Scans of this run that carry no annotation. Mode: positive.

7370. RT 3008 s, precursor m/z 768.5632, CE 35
309.3346 3
337.3467 8
571.4852 22
589.4435 100
733.4044 5

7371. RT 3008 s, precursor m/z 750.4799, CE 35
227.0095 10
421.6704 9
430.2888 8
521.6425 10
562.2651 15
588.6115 30
591.8636 9
607.0945 30
609.7116 8
612.4548 11
617.4052 10
631.4474 8
636.7737 23
651.3393 20
663.1453 37
687.2107 10
697.4301 9
700.4039 19
701.0551 22
703.8243 9
713.9802 8
715.4984 11
718.3385 12
721.2686 8
722.0639 12
731.2388 100
732.2812 33
733.1839 23

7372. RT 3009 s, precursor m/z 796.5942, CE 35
313.1742 6
323.1562 2
337.2531 13
360.2775 4
435.4216 3
471.8102 5
495.7407 3
505.7220 4
507.1758 4
527.5901 4
571.2250 15
589.4918 25
598.8544 2
599.6317 33
617.5537 100
624.5959 3
636.9998 12
651.3080 3
655.1906 4
698.7266 3
715.3645 6
721.1130 2
729.0994 5
731.8955 3
761.3912 33
764.3532 5
778.1219 19
779.3156 7

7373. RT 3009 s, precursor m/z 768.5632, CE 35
241.0717 4
255.2084 4
287.3506 10
337.2895 16
471.2358 7
473.5335 5
491.2766 50
492.6686 3
519.3882 12
531.3581 5
537.2180 6
563.3134 4
567.2318 10
572.3602 7
589.6011 15
590.4196 100
608.4888 5
610.4535 6
657.3731 20
659.8780 4
660.5753 5
681.6856 13
711.5454 6
720.4622 4
725.0416 4
734.7321 8
751.4333 33
760.5798 15

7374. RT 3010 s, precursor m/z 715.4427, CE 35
375.3302 1
377.1970 1
395.4466 1
425.4547 1
441.3393 1
443.4292 5
461.2885 6
469.2808 1
479.4439 2
503.4244 2
535.4314 8
537.5057 1
551.4516 3
553.3934 100
565.5505 2
577.3850 2
595.3137 4
619.4283 2
623.5512 1
643.4415 2
661.3712 5
679.4605 7
696.6441 3
697.4250 14

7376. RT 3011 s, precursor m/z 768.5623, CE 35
309.3319 4
337.3032 9
571.3904 22
589.4020 100
733.2471 5

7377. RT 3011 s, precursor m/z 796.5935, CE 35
296.9121 3
337.0515 11
339.2483 4
397.7863 3
409.2041 3
491.2537 6
501.6135 3
507.3604 4
538.4572 5
571.4176 7
588.6037 2
589.6275 15
599.4818 22
604.0976 2
617.3532 100
618.0255 2
637.2581 3
637.9966 2
655.4838 6
665.1426 4
676.6080 3
734.3430 6
740.9147 2
761.3878 16
776.5584 2
777.1916 5
778.2861 7
779.1419 7

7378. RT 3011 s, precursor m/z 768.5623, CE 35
361.2724 5
367.0558 7
368.9061 6
400.1910 5
491.3895 21
519.3244 17
571.7324 6
572.5831 17
589.5164 29
590.6010 100
610.6694 5
622.2586 5
629.4725 7
639.2804 6
643.7745 6
657.4452 8
672.3835 5
683.8657 6
685.0407 6
691.7297 4
695.3775 13
705.6395 6
709.6626 8
719.6368 5
725.5653 10
733.9356 20
750.6595 34
751.5745 33

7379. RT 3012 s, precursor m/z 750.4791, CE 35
311.3077 29
367.2899 18
425.3498 22
463.3903 22
478.3873 19
494.1294 17
498.3608 20
503.4893 16
519.5352 22
605.6594 36
607.1230 28
636.8333 36
649.1552 33
663.1782 100
665.3950 22
666.5925 20
686.2772 53
691.5605 23
701.1229 61
703.4941 48
704.7120 19
705.4022 30
713.3967 17
715.2737 33
718.9315 22
730.4762 25
731.3551 73
732.4454 53

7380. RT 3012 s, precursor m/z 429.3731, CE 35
137.0692 4
149.1470 6
163.1279 18
165.0867 100
175.1045 8
177.1151 6
179.2108 2
187.1911 4
189.1826 3
191.1944 7
201.2455 5
203.2558 4
205.1971 20
215.1530 3
219.2234 6
229.2355 2
233.1546 4
247.0865 3
275.1993 3
289.3173 3
303.2396 3
317.3415 3
340.9875 37
358.3396 4
359.1210 5
373.2791 3
401.3215 17
411.3231 17

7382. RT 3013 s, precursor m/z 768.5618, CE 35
309.3062 4
337.2463 9
571.4109 25
589.4446 100
733.3281 6
751.2675 1

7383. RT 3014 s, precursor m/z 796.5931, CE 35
290.2614 2
291.3329 4
351.2798 6
421.4308 3
473.0167 4
475.3825 3
498.6000 2
525.4055 5
529.6506 3
541.3676 5
547.4811 3
571.4268 9
589.5314 9
599.5484 17
617.4545 100
633.4888 3
655.5084 3
662.8083 2
675.2115 3
683.3338 3
728.9193 4
743.5539 3
746.7773 3
748.3214 2
760.4453 4
761.3961 7
765.1436 3
777.8925 16

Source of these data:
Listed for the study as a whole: Physcomitrium patens, blank sample
Instrument: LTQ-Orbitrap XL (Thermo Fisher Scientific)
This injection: tissue: gametophore; organism: Physcomitrium patens; treatment: 18O treatment; strain: Gransden
Project: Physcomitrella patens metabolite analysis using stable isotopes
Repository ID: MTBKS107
